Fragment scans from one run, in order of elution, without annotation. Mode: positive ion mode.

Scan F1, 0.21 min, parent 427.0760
#m/e, relative abundance
143.002, 0.10
158.996, 0.17
170.996, 0.18
177.006, 0.15
189.007, 0.22
201.008, 0.15
219.017, 0.27
237.028, 0.16
261.028, 0.46
279.039, 1.00

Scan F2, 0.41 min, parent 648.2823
#m/e, relative abundance
161.090, 0.08
173.128, 1.00
174.134, 0.06
189.086, 0.04
201.122, 0.70
202.127, 0.08
288.158, 0.06
306.166, 0.28
307.169, 0.05
321.052, 0.05

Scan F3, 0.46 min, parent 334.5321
#m/e, relative abundance
70.067, 0.17
84.082, 0.79
85.086, 0.12
127.088, 0.15
129.102, 1.00
130.086, 0.21
147.112, 0.37
155.116, 0.12
183.150, 0.21
244.165, 0.56

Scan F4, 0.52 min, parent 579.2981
#m/e, relative abundance
232.119, 0.16
237.084, 0.06
268.137, 0.07
356.180, 0.08
417.248, 0.21
459.250, 0.11
466.217, 0.09
543.273, 0.07
577.275, 0.29
579.296, 1.00

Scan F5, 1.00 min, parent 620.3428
#m/e, relative abundance
331.953, 0.12
351.959, 0.09
393.970, 0.18
413.977, 0.13
415.972, 0.10
455.988, 0.20
475.992, 0.19
477.989, 0.42
540.005, 1.00
558.016, 0.33

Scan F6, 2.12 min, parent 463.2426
#m/e, relative abundance
101.071, 0.04
119.051, 0.07
129.104, 0.20
136.075, 1.00
137.080, 0.14
215.143, 0.12
239.148, 0.10
250.037, 0.08
257.160, 0.07
299.134, 0.13

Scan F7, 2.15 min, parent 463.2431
#m/e, relative abundance
119.049, 0.09
129.102, 0.25
136.076, 1.00
137.078, 0.07
181.098, 0.05
215.138, 0.14
239.153, 0.09
240.136, 0.10
299.140, 0.06
351.164, 0.06

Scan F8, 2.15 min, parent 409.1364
#m/e, relative abundance
136.060, 0.11
197.011, 0.07
199.029, 0.07
216.064, 1.00
217.062, 0.06
224.056, 0.07
232.028, 0.07
250.035, 0.06
262.988, 0.09
268.048, 0.12

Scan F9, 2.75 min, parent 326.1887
#m/e, relative abundance
72.083, 0.07
84.082, 0.15
104.053, 0.10
129.103, 1.00
130.106, 0.11
155.118, 0.18
157.097, 0.07
189.068, 0.06
216.133, 0.26
276.154, 0.14

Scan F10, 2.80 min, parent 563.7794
#m/e, relative abundance
130.050, 0.09
147.077, 0.22
227.102, 0.15
233.130, 0.09
244.129, 1.00
245.130, 0.12
261.124, 0.08
280.165, 0.08
377.220, 0.13
504.248, 0.08

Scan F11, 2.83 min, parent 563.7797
#m/e, relative abundance
84.082, 0.08
130.049, 0.10
147.076, 0.31
227.102, 0.11
233.126, 0.09
244.129, 1.00
245.132, 0.20
280.165, 0.09
377.215, 0.11
407.226, 0.08

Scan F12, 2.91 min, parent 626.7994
#m/e, relative abundance
258.111, 0.04
385.259, 0.10
386.260, 0.06
513.314, 0.05
541.005, 0.06
542.011, 0.14
560.020, 0.05
623.030, 0.38
624.035, 1.00
625.033, 0.20

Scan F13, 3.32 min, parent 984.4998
#m/e, relative abundance
157.098, 0.09
185.091, 0.12
411.185, 0.16
524.272, 0.17
525.275, 0.06
638.314, 0.08
739.365, 0.09
838.430, 0.23
839.430, 0.12
984.498, 1.00

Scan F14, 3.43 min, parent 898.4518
#m/e, relative abundance
279.170, 0.13
324.156, 0.15
411.186, 0.15
472.240, 0.12
569.293, 1.00
570.297, 0.31
653.309, 0.11
656.325, 0.32
766.399, 0.18
898.451, 0.49

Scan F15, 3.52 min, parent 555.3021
#m/e, relative abundance
129.102, 0.15
136.075, 1.00
137.078, 0.12
169.134, 0.10
197.128, 0.09
239.149, 0.08
240.134, 0.09
268.164, 0.08
299.138, 0.23
399.259, 0.09

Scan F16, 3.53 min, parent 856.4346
#m/e, relative abundance
186.122, 0.10
284.122, 0.62
369.211, 0.22
397.205, 0.61
398.208, 0.13
496.272, 0.27
610.315, 0.11
643.325, 1.00
644.328, 0.41
856.434, 0.26

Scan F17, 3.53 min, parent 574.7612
#m/e, relative abundance
86.097, 0.21
129.101, 0.10
147.111, 0.12
173.127, 1.00
198.085, 0.08
201.122, 0.18
226.081, 0.11
244.128, 0.08
310.174, 0.11
411.221, 0.12

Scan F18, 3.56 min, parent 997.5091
#m/e, relative abundance
324.150, 0.08
437.234, 0.11
569.286, 1.00
570.290, 0.32
656.318, 0.24
657.320, 0.08
752.375, 0.07
865.456, 0.18
866.459, 0.09
997.510, 0.46

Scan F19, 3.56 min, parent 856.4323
#m/e, relative abundance
284.121, 0.49
369.209, 0.20
397.204, 0.48
398.211, 0.09
496.271, 0.22
610.310, 0.13
643.323, 1.00
644.325, 0.36
645.326, 0.09
856.433, 0.22

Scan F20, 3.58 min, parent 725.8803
#m/e, relative abundance
86.096, 0.28
133.059, 0.33
136.074, 1.00
230.075, 0.53
247.101, 0.92
268.162, 0.28
299.135, 0.64
327.130, 0.26
381.245, 0.32
455.186, 0.25

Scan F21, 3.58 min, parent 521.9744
#m/e, relative abundance
84.081, 0.19
129.100, 0.44
130.048, 0.16
147.074, 0.50
183.148, 0.21
197.162, 0.19
226.116, 0.24
227.101, 0.19
244.126, 1.00
341.252, 0.26

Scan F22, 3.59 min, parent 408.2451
#m/e, relative abundance
86.096, 1.00
87.098, 0.04
123.044, 0.03
136.074, 0.25
165.053, 0.13
182.079, 0.22
199.178, 0.57
200.181, 0.06
227.173, 0.08
295.162, 0.15

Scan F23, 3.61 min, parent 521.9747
#m/e, relative abundance
84.080, 0.27
129.101, 0.45
130.049, 0.23
147.075, 0.50
169.132, 0.18
183.146, 0.26
197.163, 0.19
226.116, 0.27
244.127, 1.00
341.254, 0.27

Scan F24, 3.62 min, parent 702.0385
#m/e, relative abundance
129.102, 0.10
147.073, 0.20
226.119, 0.11
227.100, 0.06
243.133, 0.07
244.126, 1.00
245.133, 0.14
425.244, 0.08
504.244, 0.06
524.312, 0.09

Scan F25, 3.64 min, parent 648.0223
#m/e, relative abundance
129.102, 0.10
130.048, 0.09
147.075, 0.30
169.131, 0.08
226.117, 0.19
227.100, 0.14
244.127, 1.00
245.128, 0.13
425.250, 0.09
524.317, 0.12

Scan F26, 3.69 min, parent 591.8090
#m/e, relative abundance
129.101, 0.43
136.074, 0.51
183.148, 0.30
187.106, 0.82
200.137, 0.18
211.142, 0.28
233.126, 1.00
261.121, 0.91
424.184, 0.47
495.219, 0.21

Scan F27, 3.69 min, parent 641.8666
#m/e, relative abundance
130.049, 0.05
147.075, 0.23
173.127, 0.13
201.122, 0.07
216.096, 0.06
216.132, 0.04
227.100, 0.05
244.126, 1.00
245.129, 0.13
394.700, 0.04

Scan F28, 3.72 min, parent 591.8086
#m/e, relative abundance
129.101, 0.48
136.075, 0.46
183.147, 0.21
187.106, 0.71
200.140, 0.19
211.143, 0.30
233.127, 1.00
261.121, 0.97
424.183, 0.44
495.223, 0.21

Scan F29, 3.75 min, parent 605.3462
#m/e, relative abundance
86.097, 0.22
159.112, 0.94
173.127, 0.38
187.106, 1.00
201.122, 0.55
219.132, 0.19
296.195, 0.16
300.189, 0.39
369.211, 0.49
387.221, 0.28

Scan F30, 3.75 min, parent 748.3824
#m/e, relative abundance
136.075, 0.38
169.132, 0.35
181.096, 0.26
197.127, 0.40
231.168, 0.19
292.127, 0.56
328.221, 1.00
421.169, 0.37
457.263, 0.24
748.382, 0.21

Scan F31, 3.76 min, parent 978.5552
#m/e, relative abundance
244.127, 0.25
245.130, 0.05
426.232, 0.10
440.246, 0.18
441.249, 0.05
539.313, 0.15
540.322, 0.04
735.435, 0.23
736.437, 0.10
978.554, 1.00

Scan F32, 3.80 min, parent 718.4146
#m/e, relative abundance
147.075, 0.17
169.132, 0.35
185.163, 0.19
197.127, 0.18
213.158, 0.16
226.117, 0.14
244.128, 1.00
354.212, 0.15
504.241, 0.14
524.316, 0.20

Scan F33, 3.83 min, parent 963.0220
#m/e, relative abundance
244.128, 1.00
426.233, 0.14
504.241, 0.48
505.246, 0.15
539.315, 0.19
935.506, 0.24
936.006, 0.24
953.517, 0.21
954.016, 0.14
963.023, 0.56

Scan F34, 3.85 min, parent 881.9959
#m/e, relative abundance
129.102, 0.16
244.128, 1.00
245.130, 0.12
398.238, 0.12
408.221, 0.12
426.233, 0.35
504.243, 0.22
539.316, 0.29
735.437, 0.13
881.994, 0.67

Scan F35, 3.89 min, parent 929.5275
#m/e, relative abundance
211.146, 0.12
312.189, 0.15
426.236, 0.10
509.273, 0.12
622.348, 0.11
640.367, 0.18
735.436, 0.11
753.449, 0.15
824.485, 0.10
929.527, 1.00

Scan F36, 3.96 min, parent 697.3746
#m/e, relative abundance
175.119, 0.17
201.123, 0.70
229.117, 0.21
491.785, 0.17
534.329, 0.19
628.413, 0.22
648.387, 1.00
648.889, 0.71
649.389, 0.27
697.373, 0.62

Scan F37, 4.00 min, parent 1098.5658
#m/e, relative abundance
284.125, 0.17
339.167, 0.14
357.177, 0.25
397.207, 0.21
456.246, 0.14
496.277, 0.22
643.329, 1.00
644.331, 0.35
742.396, 0.14
1098.566, 0.45

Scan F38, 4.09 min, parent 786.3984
#m/e, relative abundance
132.076, 0.28
187.108, 0.21
226.083, 0.22
233.129, 0.24
243.109, 1.00
261.123, 0.32
390.177, 0.74
424.187, 0.24
495.223, 0.17
640.365, 0.20

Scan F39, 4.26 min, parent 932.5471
#m/e, relative abundance
211.144, 0.09
339.204, 0.16
452.287, 0.19
502.267, 0.11
601.335, 0.12
615.351, 0.20
714.421, 0.32
715.425, 0.14
827.505, 0.12
932.548, 1.00

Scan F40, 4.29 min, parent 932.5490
#m/e, relative abundance
211.144, 0.15
339.203, 0.28
452.288, 0.31
502.267, 0.18
601.337, 0.19
615.351, 0.31
714.419, 0.36
715.421, 0.16
827.507, 0.14
932.550, 1.00

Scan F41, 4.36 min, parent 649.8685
#m/e, relative abundance
136.077, 0.22
157.097, 0.21
183.150, 1.00
188.069, 0.13
205.101, 0.39
211.145, 0.73
233.097, 0.17
318.183, 0.34
415.236, 0.79
416.239, 0.18

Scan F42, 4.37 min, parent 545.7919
#m/e, relative abundance
101.072, 0.14
120.081, 1.00
255.110, 0.11
272.137, 0.29
279.171, 0.19
293.164, 0.19
315.180, 0.12
371.191, 0.12
403.177, 0.66
404.181, 0.14

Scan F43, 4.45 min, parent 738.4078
#m/e, relative abundance
211.145, 0.35
217.134, 0.33
231.171, 0.55
263.140, 1.00
395.208, 0.36
410.214, 0.35
500.278, 0.42
615.356, 0.34
615.862, 0.31
630.365, 0.36

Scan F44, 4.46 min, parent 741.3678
#m/e, relative abundance
217.134, 0.30
226.156, 0.31
231.171, 0.44
263.139, 1.00
395.209, 0.46
410.213, 0.30
500.279, 0.41
500.780, 0.30
615.359, 0.31
630.864, 0.29

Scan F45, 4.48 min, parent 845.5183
#m/e, relative abundance
183.150, 0.20
211.145, 0.32
292.130, 0.14
339.204, 0.52
452.290, 0.37
502.268, 0.26
601.338, 0.14
615.354, 0.26
714.422, 0.23
845.518, 1.00

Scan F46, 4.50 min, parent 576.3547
#m/e, relative abundance
86.098, 0.23
155.083, 0.22
183.150, 0.30
231.172, 0.35
342.206, 0.34
390.733, 0.53
391.234, 0.25
404.730, 1.00
405.231, 0.52
447.275, 0.25

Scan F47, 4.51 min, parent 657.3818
#m/e, relative abundance
183.150, 0.57
211.145, 0.51
231.172, 1.00
395.209, 0.79
410.213, 0.45
419.220, 0.85
458.742, 0.55
467.747, 0.57
515.282, 0.52
524.287, 0.46

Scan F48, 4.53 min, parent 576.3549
#m/e, relative abundance
86.098, 0.33
155.082, 0.29
183.150, 0.39
231.172, 0.38
342.206, 0.44
390.733, 0.58
391.234, 0.31
404.730, 1.00
405.232, 0.53
410.254, 0.28

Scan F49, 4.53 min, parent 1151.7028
#m/e, relative abundance
244.126, 0.01
410.257, 0.01
504.250, 0.01
621.798, 0.01
682.396, 0.01
683.405, 0.01
1007.563, 0.01
1052.641, 0.01
1053.637, 0.01
1151.703, 1.00

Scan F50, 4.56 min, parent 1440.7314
#m/e, relative abundance
233.131, 0.17
261.125, 0.11
315.205, 0.07
424.189, 0.14
495.229, 0.16
521.241, 0.07
623.323, 0.20
624.327, 0.07
632.313, 0.13
1440.733, 1.00

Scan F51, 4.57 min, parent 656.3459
#m/e, relative abundance
101.072, 0.26
130.066, 0.22
270.126, 0.37
280.107, 0.10
297.121, 0.27
298.122, 0.56
299.125, 0.12
315.148, 0.12
426.180, 1.00
427.184, 0.22

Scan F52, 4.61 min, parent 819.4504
#m/e, relative abundance
201.108, 0.19
229.102, 0.26
339.206, 0.51
342.187, 0.41
410.243, 0.36
470.248, 0.46
541.284, 0.49
542.289, 0.20
688.356, 0.21
819.449, 1.00

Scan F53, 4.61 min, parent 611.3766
#m/e, relative abundance
183.151, 0.31
231.173, 0.56
269.163, 0.39
377.228, 0.44
377.728, 0.32
391.225, 1.00
391.727, 0.36
439.750, 0.73
496.291, 0.41
537.319, 0.34

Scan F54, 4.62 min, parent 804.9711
#m/e, relative abundance
159.093, 1.00
298.121, 0.36
315.147, 0.76
355.705, 0.34
412.246, 0.50
689.888, 0.44
690.390, 0.47
710.400, 0.55
739.423, 0.51
739.925, 0.45

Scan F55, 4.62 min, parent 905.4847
#m/e, relative abundance
227.104, 0.40
245.132, 0.18
326.173, 0.37
326.209, 0.17
471.226, 0.15
491.254, 1.00
492.259, 0.30
735.377, 0.59
736.377, 0.23
905.486, 0.30

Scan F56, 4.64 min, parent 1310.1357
#m/e, relative abundance
183.151, 0.10
211.145, 0.18
415.236, 0.65
416.242, 0.21
534.223, 0.13
605.260, 0.27
690.351, 0.18
718.345, 0.50
719.349, 0.21
1310.135, 1.00

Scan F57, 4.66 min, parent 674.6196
#m/e, relative abundance
110.072, 0.43
183.150, 0.45
211.145, 0.30
217.119, 0.77
251.152, 0.31
314.173, 0.92
347.185, 0.23
365.196, 1.00
393.241, 0.22
478.281, 0.56

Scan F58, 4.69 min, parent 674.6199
#m/e, relative abundance
110.072, 0.54
183.151, 0.36
211.146, 0.27
217.120, 0.89
251.152, 0.25
314.174, 0.96
365.196, 1.00
366.198, 0.24
393.240, 0.21
478.278, 0.62

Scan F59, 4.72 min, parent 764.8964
#m/e, relative abundance
86.098, 0.40
120.082, 1.00
182.085, 0.27
227.178, 0.23
295.168, 0.66
425.203, 0.27
443.214, 0.32
478.734, 0.38
479.234, 0.28
487.738, 0.30

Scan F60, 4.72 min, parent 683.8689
#m/e, relative abundance
86.098, 0.35
120.082, 0.90
182.083, 0.33
295.168, 0.59
371.193, 1.00
371.694, 0.41
406.713, 0.90
407.213, 0.46
480.246, 0.42
613.318, 0.60

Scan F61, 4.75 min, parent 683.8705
#m/e, relative abundance
86.097, 0.45
120.082, 1.00
182.082, 0.38
295.168, 0.44
371.193, 0.90
371.695, 0.39
403.179, 0.41
406.712, 0.74
407.213, 0.36
613.320, 0.62

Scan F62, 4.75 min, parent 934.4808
#m/e, relative abundance
339.207, 1.00
344.131, 0.39
410.245, 0.50
478.271, 0.33
585.277, 0.32
656.314, 0.81
688.411, 0.77
689.413, 0.33
803.384, 0.36
934.480, 0.45

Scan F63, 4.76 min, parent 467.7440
#m/e, relative abundance
86.098, 0.12
120.082, 1.00
132.103, 0.12
171.078, 0.60
183.151, 0.69
211.147, 0.31
219.082, 0.41
247.078, 0.14
339.206, 0.47
410.244, 0.15

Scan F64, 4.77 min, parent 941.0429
#m/e, relative abundance
336.123, 0.56
348.124, 0.52
366.134, 0.69
384.145, 0.64
441.313, 0.62
913.526, 0.77
914.028, 0.71
931.536, 0.64
932.037, 0.67
941.043, 1.00

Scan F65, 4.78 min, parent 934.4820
#m/e, relative abundance
183.151, 0.33
339.207, 1.00
344.132, 0.41
410.245, 0.50
478.273, 0.34
585.277, 0.31
656.315, 0.77
688.411, 0.69
803.386, 0.29
934.481, 0.34

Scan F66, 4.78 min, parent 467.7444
#m/e, relative abundance
120.083, 1.00
132.103, 0.15
171.078, 0.62
183.151, 0.70
211.147, 0.39
219.082, 0.53
247.079, 0.17
339.207, 0.55
344.131, 0.14
410.244, 0.20

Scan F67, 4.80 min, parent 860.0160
#m/e, relative abundance
169.136, 0.56
197.131, 0.40
230.116, 0.54
258.112, 0.60
437.210, 0.36
730.962, 0.46
731.464, 0.41
850.510, 0.42
851.010, 0.40
860.016, 1.00

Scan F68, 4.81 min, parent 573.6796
#m/e, relative abundance
86.098, 0.41
167.083, 0.30
169.135, 1.00
195.079, 0.29
197.131, 0.53
212.106, 0.45
230.117, 0.60
231.173, 0.31
240.101, 0.37
258.111, 0.51

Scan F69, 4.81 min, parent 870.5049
#m/e, relative abundance
129.104, 0.03
230.115, 0.04
258.111, 0.03
328.227, 0.03
741.955, 0.06
742.455, 0.06
820.966, 0.04
821.472, 0.04
861.992, 0.04
870.505, 1.00

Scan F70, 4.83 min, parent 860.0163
#m/e, relative abundance
169.136, 1.00
197.131, 0.67
230.116, 0.88
240.101, 0.45
258.112, 0.96
437.210, 0.45
615.880, 0.46
730.962, 0.54
731.463, 0.45
860.017, 0.96

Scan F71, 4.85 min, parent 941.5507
#m/e, relative abundance
136.078, 0.54
181.100, 0.36
231.174, 0.19
292.133, 0.92
421.178, 0.72
441.314, 0.29
730.387, 0.23
730.963, 0.20
826.468, 0.18
941.550, 1.00

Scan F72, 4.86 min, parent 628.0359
#m/e, relative abundance
86.098, 0.25
136.078, 1.00
169.136, 0.26
181.100, 0.58
183.152, 0.16
197.132, 0.20
231.174, 0.29
258.111, 0.14
292.133, 0.66
421.177, 0.29

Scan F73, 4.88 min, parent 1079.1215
#m/e, relative abundance
357.186, 0.49
367.171, 0.41
385.182, 0.54
441.314, 0.67
513.243, 0.48
612.275, 0.62
642.287, 0.79
1051.602, 0.79
1052.105, 1.00
1052.605, 0.64

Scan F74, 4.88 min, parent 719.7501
#m/e, relative abundance
86.098, 0.60
230.142, 0.45
231.174, 1.00
327.177, 0.63
355.171, 0.48
357.188, 0.78
367.172, 0.54
385.182, 0.61
612.277, 0.57
642.287, 0.59

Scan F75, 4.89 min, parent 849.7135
#m/e, relative abundance
110.073, 0.09
120.082, 0.13
147.078, 0.09
244.133, 0.51
296.164, 0.10
341.188, 1.00
342.189, 0.20
365.199, 0.38
395.234, 0.09
478.284, 0.23

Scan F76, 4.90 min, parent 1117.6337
#m/e, relative abundance
120.083, 0.20
136.076, 0.15
169.135, 0.33
185.167, 0.16
197.131, 0.48
231.175, 0.19
326.213, 0.18
328.227, 1.00
329.232, 0.25
748.400, 0.17

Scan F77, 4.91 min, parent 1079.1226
#m/e, relative abundance
357.187, 0.75
367.172, 0.61
385.182, 0.73
441.315, 0.68
513.243, 0.58
612.276, 0.70
642.286, 1.00
1051.605, 0.74
1052.106, 0.77
1052.608, 0.62

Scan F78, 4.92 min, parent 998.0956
#m/e, relative abundance
249.164, 0.17
258.113, 0.25
405.221, 0.38
441.315, 0.20
534.265, 0.40
730.965, 0.13
843.476, 0.13
882.510, 0.13
883.012, 0.13
998.095, 1.00

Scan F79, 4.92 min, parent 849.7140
#m/e, relative abundance
110.074, 0.09
120.084, 0.09
244.133, 0.45
245.134, 0.10
251.153, 0.10
341.188, 1.00
342.190, 0.22
365.198, 0.34
478.285, 0.15
526.277, 0.08

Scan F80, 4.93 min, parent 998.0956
#m/e, relative abundance
136.078, 0.18
249.164, 0.27
258.113, 0.36
277.159, 0.20
405.220, 0.53
441.315, 0.27
534.265, 0.49
535.268, 0.15
843.477, 0.16
998.095, 1.00

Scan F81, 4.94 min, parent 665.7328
#m/e, relative abundance
86.098, 0.55
136.078, 1.00
169.136, 0.35
231.175, 0.66
249.163, 0.87
258.112, 0.61
277.159, 0.40
292.134, 0.35
405.220, 0.57
534.266, 0.43

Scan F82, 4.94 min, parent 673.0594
#m/e, relative abundance
86.098, 0.25
136.078, 1.00
169.136, 0.25
181.101, 0.13
183.152, 0.14
197.132, 0.16
231.173, 0.25
249.163, 0.50
258.114, 0.12
292.132, 0.19

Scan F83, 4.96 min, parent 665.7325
#m/e, relative abundance
86.099, 0.55
136.078, 1.00
169.136, 0.43
231.173, 0.55
249.164, 0.77
258.111, 0.53
277.159, 0.37
292.134, 0.32
405.220, 0.59
534.267, 0.43

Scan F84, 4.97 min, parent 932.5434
#m/e, relative abundance
339.208, 0.28
341.187, 0.28
342.191, 0.24
410.247, 0.20
470.252, 0.30
541.289, 0.42
688.361, 0.37
689.361, 0.15
801.448, 0.22
932.542, 1.00

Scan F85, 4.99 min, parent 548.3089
#m/e, relative abundance
86.098, 0.39
120.083, 0.43
136.078, 1.00
165.057, 0.69
182.084, 0.63
183.153, 0.36
339.208, 0.75
342.191, 0.40
410.247, 0.56
541.289, 0.51

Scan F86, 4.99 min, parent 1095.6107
#m/e, relative abundance
339.209, 0.29
410.248, 0.21
470.252, 0.27
541.290, 0.41
670.405, 0.18
688.363, 0.35
801.448, 0.40
802.451, 0.22
914.534, 0.32
1095.611, 1.00

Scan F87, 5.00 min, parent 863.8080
#m/e, relative abundance
120.083, 0.46
136.078, 0.56
143.121, 0.31
169.138, 0.48
197.133, 0.58
244.132, 0.58
251.155, 0.36
328.229, 1.00
341.191, 0.68
649.336, 0.35

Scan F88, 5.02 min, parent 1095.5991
#m/e, relative abundance
339.209, 0.49
342.192, 0.24
410.248, 0.40
470.253, 0.38
541.291, 0.55
557.321, 0.24
688.363, 0.45
801.452, 0.46
914.531, 0.38
1095.611, 1.00

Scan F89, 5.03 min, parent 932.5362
#m/e, relative abundance
120.084, 0.39
136.077, 0.40
169.137, 0.41
183.153, 0.32
211.147, 0.43
231.174, 0.37
244.133, 0.58
341.188, 1.00
441.317, 0.36
545.236, 0.57

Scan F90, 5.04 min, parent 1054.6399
#m/e, relative abundance
136.079, 0.44
227.179, 0.39
258.115, 0.22
292.134, 0.46
421.181, 0.37
441.316, 0.30
518.309, 0.26
647.355, 0.63
648.357, 0.22
1054.641, 1.00

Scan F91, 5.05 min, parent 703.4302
#m/e, relative abundance
86.099, 0.55
136.079, 1.00
181.101, 0.31
183.153, 0.29
199.184, 0.70
227.180, 0.74
231.174, 0.61
292.134, 0.63
421.183, 0.37
647.355, 0.42

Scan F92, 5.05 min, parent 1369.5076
#m/e, relative abundance
227.106, 0.47
326.177, 0.65
455.275, 0.34
514.244, 0.35
583.334, 1.00
584.336, 0.34
638.363, 0.43
718.360, 0.46
1032.634, 0.35
1300.689, 0.38

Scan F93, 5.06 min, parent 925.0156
#m/e, relative abundance
120.083, 1.00
136.078, 0.88
169.136, 0.56
197.131, 0.53
231.174, 0.57
365.202, 0.99
392.200, 0.62
478.287, 0.57
640.377, 0.70
786.791, 0.69

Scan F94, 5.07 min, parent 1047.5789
#m/e, relative abundance
183.153, 0.29
339.210, 1.00
344.135, 0.32
410.250, 0.46
656.320, 0.75
801.506, 0.35
803.394, 0.55
804.396, 0.27
916.480, 0.47
1047.577, 0.49

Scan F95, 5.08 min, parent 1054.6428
#m/e, relative abundance
136.078, 1.00
169.137, 0.35
197.132, 0.35
227.182, 0.37
244.135, 0.81
245.136, 0.35
292.133, 0.40
341.186, 0.42
647.356, 0.47
1054.644, 0.59

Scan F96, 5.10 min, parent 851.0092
#m/e, relative abundance
169.137, 0.62
183.153, 0.24
211.149, 0.30
231.175, 0.51
338.142, 0.55
409.218, 0.56
437.214, 1.00
438.217, 0.25
441.317, 0.39
550.300, 0.36

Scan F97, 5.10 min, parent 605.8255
#m/e, relative abundance
136.078, 0.69
165.058, 0.54
171.080, 0.54
182.085, 0.67
183.153, 0.57
211.149, 0.41
219.085, 0.68
339.210, 1.00
410.249, 0.72
557.321, 0.37

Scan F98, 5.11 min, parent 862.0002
#m/e, relative abundance
169.137, 0.10
183.154, 0.05
231.176, 0.09
338.143, 0.09
409.217, 0.08
437.213, 0.15
441.316, 0.06
550.300, 0.06
812.460, 0.05
862.001, 1.00

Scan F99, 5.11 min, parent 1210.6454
#m/e, relative abundance
339.210, 1.00
410.250, 0.46
585.284, 0.39
656.322, 0.96
803.394, 0.70
916.478, 1.00
917.484, 0.62
1029.567, 1.00
1030.569, 0.55
1210.646, 0.72

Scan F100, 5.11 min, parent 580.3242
#m/e, relative abundance
70.069, 0.47
86.099, 0.66
167.086, 0.39
169.137, 1.00
195.081, 0.43
231.173, 0.41
358.203, 0.34
424.221, 0.53
478.243, 0.64
478.745, 0.33

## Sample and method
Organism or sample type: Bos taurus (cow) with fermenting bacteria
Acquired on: maXis
Material: yogurt
Brand: Kroger
Method: C18 reverse phase, positive ESI, maXis Impact
Extract: ethanol-water (19:1)
Study: Sytem wide MS class 2018 Food group 4 milk yogurt
MassIVE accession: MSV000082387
